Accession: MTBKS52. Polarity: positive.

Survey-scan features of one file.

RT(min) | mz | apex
16.26 | 391.287 | 1.2e1
16.27 | 574.539 | 2.4e1
16.27 | 588.557 | 2.3e1
16.27 | 496.492 | 1.8e1
16.27 | 129.991 | 5.8e0
16.28 | 604.589 | 3.0e1
16.28 | 581.589 | 2.8e1
16.28 | 105.958 | 1.4e1
16.29 | 550.531 | 2.6e1
16.29 | 102.131 | 2.5e1
16.29 | 522.508 | 2.4e1
16.29 | 649.651 | 1.9e1
16.29 | 608.614 | 3.6e1
16.29 | 336.341 | 2.7e1
16.29 | 662.661 | 2.0e1
16.29 | 704.698 | 1.5e1
16.29 | 597.628 | 1.4e1
16.30 | 182.964 | 2.8e1
16.31 | 536.528 | 3.1e1
16.31 | 487.359 | 1.3e1
16.31 | 503.433 | 9.0e0
16.31 | 282.227 | 7.1e0
16.32 | 552.549 | 3.6e1
16.32 | 616.580 | 2.3e1
16.32 | 588.546 | 2.1e1
16.32 | 659.604 | 1.8e1
16.32 | 702.686 | 1.5e1
16.32 | 732.707 | 1.5e1
16.32 | 540.451 | 8.1e0
16.33 | 618.595 | 3.4e1
16.33 | 622.628 | 3.3e1
16.33 | 688.666 | 1.7e1
16.33 | 113.017 | 1.3e1
16.33 | 407.345 | 9.1e0
16.34 | 648.645 | 3.1e1
16.34 | 143.964 | 3.0e1
16.34 | 621.617 | 2.0e1
16.34 | 520.486 | 1.6e1
16.35 | 506.461 | 1.3e1
16.35 | 613.559 | 1.0e1
16.35 | 101.511 | 5.1e0
16.35 | 715.206 | 1.4e1
16.36 | 602.551 | 2.4e1
16.36 | 551.536 | 2.3e1
16.36 | 569.566 | 1.9e1
16.36 | 635.617 | 1.7e1
16.37 | 700.669 | 1.2e1
16.37 | 112.515 | 1.2e1
16.38 | 654.583 | 1.3e1
16.38 | 528.550 | 8.8e0
16.39 | 581.587 | 2.5e1
16.39 | 544.492 | 1.0e1
16.40 | 510.509 | 2.4e1
16.40 | 551.527 | 1.9e1
16.40 | 136.027 | 1.6e1
16.40 | 514.548 | 1.0e1
16.40 | 500.528 | 9.1e0
16.40 | 637.305 | 6.1e0
16.40 | 588.555 | 2.3e1
16.40 | 674.656 | 2.1e1
16.40 | 657.590 | 1.1e1
16.40 | 124.091 | 1.1e1
16.40 | 672.633 | 1.0e1
16.40 | 670.632 | 9.8e0
16.40 | 112.113 | 7.3e0
16.41 | 622.614 | 3.4e1
16.41 | 103.958 | 2.8e1
16.41 | 620.620 | 2.8e1
16.41 | 548.514 | 2.6e1
16.41 | 593.580 | 2.2e1
16.41 | 567.568 | 2.2e1
16.41 | 638.212 | 1.9e1
16.41 | 611.634 | 1.5e1
16.41 | 399.323 | 1.2e1
16.41 | 114.016 | 5.1e0
16.42 | 580.583 | 3.6e1
16.42 | 662.651 | 2.4e1
16.42 | 141.958 | 1.1e1
16.42 | 673.631 | 9.1e0
16.42 | 129.994 | 9.1e0
16.42 | 101.508 | 8.1e0
16.43 | 590.557 | 2.8e1
16.43 | 619.604 | 2.2e1
16.43 | 145.957 | 1.9e1
16.43 | 561.506 | 1.4e1
16.43 | 585.485 | 1.3e1
16.43 | 647.635 | 1.2e1
16.44 | 634.624 | 3.0e1
16.44 | 615.569 | 1.7e1
16.44 | 142.991 | 1.0e1
16.44 | 493.465 | 9.1e0
16.44 | 112.521 | 8.1e0
16.45 | 624.201 | 3.2e1
16.45 | 182.969 | 2.5e1
16.45 | 602.565 | 2.4e1
16.45 | 626.196 | 2.0e1
16.45 | 170.098 | 2.0e1
16.45 | 508.477 | 1.9e1
16.45 | 795.541 | 5.1e0
16.46 | 562.534 | 2.7e1
16.46 | 560.502 | 1.9e1
16.46 | 539.525 | 1.5e1
16.46 | 718.706 | 1.1e1
16.46 | 606.579 | 3.4e1
16.46 | 564.556 | 3.2e1
16.46 | 536.526 | 2.8e1
16.46 | 621.615 | 1.8e1
16.46 | 149.024 | 1.4e1
16.46 | 570.454 | 1.2e1
16.46 | 640.223 | 9.1e0
16.47 | 140.999 | 2.1e1
16.47 | 633.614 | 1.5e1
16.47 | 113.019 | 1.1e1
16.48 | 182.192 | 3.1e1
16.48 | 568.594 | 2.9e1
16.48 | 619.454 | 1.7e1
16.49 | 550.527 | 3.5e1
16.49 | 620.607 | 3.5e1
16.49 | 625.201 | 1.6e1
16.49 | 612.629 | 1.4e1
16.49 | 575.547 | 1.2e1
16.49 | 643.616 | 1.1e1
16.50 | 554.563 | 3.0e1
16.50 | 524.520 | 2.1e1
16.50 | 716.214 | 4.1e0
16.51 | 579.572 | 2.3e1
16.51 | 569.578 | 1.4e1
16.51 | 495.472 | 7.3e0
16.51 | 656.598 | 2.8e1
16.51 | 593.570 | 2.4e1
16.51 | 666.663 | 2.3e1
16.51 | 662.649 | 2.2e1
16.51 | 728.737 | 5.1e0
16.52 | 636.632 | 3.1e1
16.52 | 498.512 | 1.1e1
16.53 | 650.650 | 3.2e1
16.53 | 617.579 | 1.6e1
16.53 | 142.994 | 7.7e0
16.53 | 509.498 | 7.6e0
16.54 | 243.888 | 2.1e1
16.54 | 141.959 | 2.0e1
16.54 | 574.540 | 1.8e1
16.54 | 555.581 | 1.0e1
16.54 | 124.091 | 7.0e0
16.54 | 185.115 | 6.1e0
16.55 | 595.594 | 2.3e1
16.55 | 112.090 | 1.8e1
16.55 | 623.641 | 1.8e1
16.56 | 632.611 | 2.6e1
16.56 | 112.519 | 8.1e0
16.57 | 103.959 | 2.8e1
16.57 | 139.994 | 2.1e1
16.57 | 648.653 | 2.1e1
16.57 | 149.928 | 1.2e1
16.57 | 552.544 | 3.3e1
16.57 | 596.612 | 3.0e1
16.57 | 616.575 | 1.7e1
16.57 | 628.574 | 1.7e1
16.57 | 637.648 | 1.2e1
16.58 | 592.584 | 3.3e1
16.58 | 580.589 | 3.1e1
16.58 | 406.325 | 2.2e1
16.58 | 668.612 | 9.1e0
16.59 | 526.520 | 3.1e1
16.59 | 620.614 | 3.1e1
16.59 | 590.556 | 2.7e1
16.59 | 589.545 | 2.1e1
16.59 | 100.507 | 1.8e1
16.60 | 615.559 | 1.8e1
16.60 | 534.486 | 1.5e1
16.60 | 157.083 | 1.3e1
16.61 | 217.109 | 2.6e1
16.61 | 600.531 | 1.6e1
16.61 | 485.366 | 1.4e1
16.61 | 145.955 | 9.1e0
16.61 | 142.990 | 7.1e0
16.62 | 662.663 | 3.1e1
16.62 | 565.548 | 2.4e1
16.62 | 636.643 | 2.2e1
16.62 | 487.366 | 1.5e1
16.62 | 634.615 | 3.3e1
16.62 | 610.618 | 2.5e1
16.62 | 129.993 | 1.4e1
16.62 | 186.980 | 9.0e0
16.63 | 566.574 | 3.3e1
16.63 | 536.518 | 2.5e1
16.63 | 571.485 | 1.6e1
16.64 | 702.698 | 1.1e1
16.64 | 141.995 | 9.1e0
16.64 | 928.263 | 8.1e0
16.65 | 143.965 | 2.2e1
16.65 | 112.019 | 2.2e1
16.65 | 570.592 | 1.4e1
16.66 | 552.552 | 3.0e1
16.66 | 616.572 | 1.8e1
16.66 | 591.566 | 1.7e1
16.66 | 548.531 | 1.7e1
16.66 | 671.655 | 9.1e0
16.67 | 522.518 | 1.2e1
16.67 | 698.663 | 1.1e1
16.68 | 664.668 | 2.5e1
16.68 | 582.584 | 2.6e1
16.68 | 229.143 | 1.3e1
16.68 | 250.183 | 1.1e1
16.69 | 606.601 | 3.1e1
16.69 | 579.560 | 2.1e1
16.69 | 112.084 | 1.6e1
16.69 | 649.635 | 1.6e1
16.69 | 587.507 | 1.2e1
16.70 | 618.591 | 3.2e1
16.70 | 622.632 | 2.6e1
16.70 | 171.157 | 1.1e1
16.70 | 593.452 | 1.0e1
16.71 | 140.999 | 1.0e1
16.72 | 608.618 | 3.4e1
16.72 | 554.566 | 2.7e1
16.72 | 550.535 | 2.1e1
16.72 | 265.965 | 1.3e1
16.72 | 105.955 | 1.1e1
16.73 | 182.193 | 2.9e1
16.73 | 634.626 | 2.4e1
16.73 | 621.625 | 1.7e1
16.73 | 536.508 | 1.5e1
16.73 | 530.470 | 1.1e1
16.73 | 184.984 | 9.3e0
16.73 | 607.602 | 2.5e1
16.73 | 650.666 | 2.4e1
16.73 | 662.647 | 2.1e1
16.73 | 645.626 | 1.1e1
16.73 | 112.088 | 1.1e1
16.74 | 580.586 | 2.9e1
16.74 | 664.660 | 2.3e1
16.74 | 512.521 | 1.8e1
16.74 | 561.516 | 1.4e1
16.74 | 547.483 | 1.3e1
16.74 | 598.535 | 9.1e0
16.74 | 705.692 | 7.1e0
16.74 | 112.117 | 6.1e0
16.75 | 582.600 | 3.1e1
16.75 | 510.500 | 1.7e1
16.75 | 663.486 | 1.4e1
16.76 | 602.566 | 2.0e1
16.77 | 273.170 | 3.6e1
16.77 | 636.646 | 3.3e1
16.77 | 629.576 | 1.6e1
16.77 | 480.450 | 1.2e1
16.77 | 339.347 | 1.1e1
16.77 | 136.026 | 9.1e0
16.78 | 594.593 | 3.6e1
16.78 | 596.619 | 3.1e1
16.78 | 638.657 | 2.8e1
16.78 | 591.565 | 2.1e1
16.78 | 112.016 | 1.1e1
16.78 | 684.637 | 1.0e1
16.79 | 524.516 | 2.5e1
16.79 | 588.552 | 2.0e1
16.79 | 620.609 | 3.5e1
16.79 | 550.191 | 2.1e1
16.79 | 548.516 | 2.0e1
16.79 | 677.663 | 1.1e1
16.79 | 551.184 | 1.0e1
16.80 | 554.555 | 2.3e1
16.80 | 593.468 | 2.0e1
16.80 | 652.652 | 1.7e1
16.80 | 542.124 | 1.3e1
16.81 | 580.571 | 3.6e1
16.81 | 672.637 | 1.4e1
16.81 | 508.479 | 1.3e1
16.81 | 509.481 | 1.2e1
16.81 | 105.958 | 1.1e1
16.82 | 632.602 | 3.3e1
16.82 | 638.642 | 2.1e1
16.82 | 184.990 | 1.2e1
16.82 | 737.585 | 6.1e0
16.82 | 140.997 | 5.1e0
16.83 | 618.585 | 3.6e1
16.83 | 634.634 | 3.5e1
16.83 | 622.627 | 2.6e1
16.83 | 578.577 | 2.4e1
16.83 | 549.523 | 1.9e1
16.83 | 520.480 | 1.4e1
16.83 | 315.186 | 1.1e1
16.83 | 449.381 | 7.1e0
16.84 | 538.527 | 2.5e1
16.84 | 540.548 | 2.2e1
16.84 | 607.591 | 2.0e1
16.84 | 640.679 | 8.8e0
16.84 | 136.028 | 8.3e0
16.84 | 489.398 | 8.1e0
16.84 | 393.303 | 3.5e1
16.84 | 569.582 | 1.3e1
16.84 | 441.313 | 6.9e0
16.85 | 576.549 | 2.3e1
16.85 | 659.628 | 1.2e1
16.85 | 625.659 | 9.6e0
16.86 | 566.563 | 3.2e1
16.86 | 686.624 | 1.7e1
16.86 | 574.527 | 1.6e1
16.87 | 590.563 | 2.8e1
16.87 | 605.571 | 2.6e1
16.87 | 524.506 | 2.4e1
16.87 | 631.590 | 1.2e1
16.88 | 496.490 | 1.3e1
16.89 | 526.522 | 2.1e1
16.89 | 627.570 | 1.7e1
16.89 | 573.531 | 1.2e1
16.90 | 182.193 | 3.0e1
16.90 | 610.631 | 2.1e1
16.90 | 556.569 | 1.0e1
16.90 | 215.125 | 1.6e1
16.90 | 226.960 | 1.0e1
16.90 | 809.651 | 7.1e0
16.91 | 550.528 | 2.4e1
16.91 | 688.673 | 1.9e1
16.92 | 578.563 | 3.0e1
16.92 | 593.582 | 2.8e1
16.92 | 634.629 | 2.7e1
16.92 | 587.522 | 1.6e1
16.92 | 102.078 | 1.3e1
16.92 | 713.655 | 1.2e1
16.93 | 564.558 | 3.2e1
16.93 | 632.612 | 2.5e1
16.93 | 660.638 | 2.2e1
16.93 | 666.687 | 1.7e1
16.94 | 606.598 | 3.1e1
16.94 | 562.526 | 2.7e1
16.94 | 217.105 | 2.6e1
16.94 | 638.644 | 2.6e1
16.94 | 538.523 | 2.1e1
16.94 | 581.591 | 1.7e1
16.94 | 704.695 | 1.5e1
16.95 | 594.591 | 3.1e1
16.95 | 620.613 | 3.1e1
16.95 | 590.555 | 2.2e1
16.95 | 642.581 | 2.0e1
16.95 | 359.227 | 1.1e1
16.95 | 571.496 | 1.5e1
16.95 | 687.653 | 9.1e0
16.96 | 182.192 | 2.2e1
16.96 | 615.530 | 1.2e1
16.96 | 170.092 | 7.6e0
16.97 | 690.697 | 1.4e1
16.98 | 678.688 | 3.1e1
16.98 | 650.668 | 2.4e1
16.98 | 487.370 | 1.5e1
16.99 | 193.161 | 3.4e1
16.99 | 407.337 | 3.4e1
16.99 | 697.658 | 3.0e1
16.99 | 698.654 | 2.3e1
16.99 | 376.317 | 2.0e1
16.99 | 248.163 | 1.5e1
16.99 | 268.266 | 1.1e1
17.00 | 175.149 | 2.0e1
17.00 | 732.736 | 1.4e1
17.00 | 527.528 | 9.1e0
17.00 | 517.446 | 8.1e0
17.01 | 226.178 | 3.1e1
17.01 | 617.568 | 1.9e1
17.02 | 540.546 | 2.7e1
17.02 | 672.631 | 1.7e1
17.03 | 590.552 | 3.3e1
17.03 | 596.620 | 3.2e1
17.03 | 650.651 | 2.9e1
17.03 | 139.996 | 9.1e0
17.04 | 273.170 | 3.6e1
17.04 | 659.615 | 1.7e1
17.04 | 655.555 | 1.0e1
17.04 | 158.973 | 6.9e0
17.05 | 593.573 | 3.7e1
17.05 | 607.593 | 2.8e1
17.05 | 553.547 | 2.4e1
17.05 | 124.089 | 1.5e1
17.05 | 704.695 | 1.3e1
17.05 | 229.150 | 1.2e1
17.05 | 518.464 | 1.2e1
17.06 | 550.536 | 3.6e1
17.06 | 648.629 | 3.5e1
17.06 | 568.586 | 3.4e1
17.06 | 562.540 | 3.2e1
17.06 | 539.528 | 2.0e1
17.06 | 506.478 | 1.9e1
17.06 | 661.637 | 1.8e1
17.06 | 716.690 | 1.7e1
17.06 | 265.963 | 1.7e1
17.06 | 392.293 | 1.0e1
17.06 | 603.552 | 2.4e1
17.06 | 549.525 | 2.2e1
17.06 | 560.519 | 2.0e1
17.06 | 612.547 | 1.2e1
17.06 | 385.290 | 9.1e0
17.07 | 644.606 | 2.9e1
17.07 | 441.304 | 2.2e1
17.07 | 236.982 | 1.1e1
17.08 | 582.603 | 3.1e1
17.08 | 588.543 | 2.5e1
17.08 | 574.534 | 2.2e1
17.08 | 674.671 | 2.1e1
17.08 | 111.021 | 1.8e1
17.08 | 393.312 | 1.6e1
17.08 | 671.630 | 1.2e1
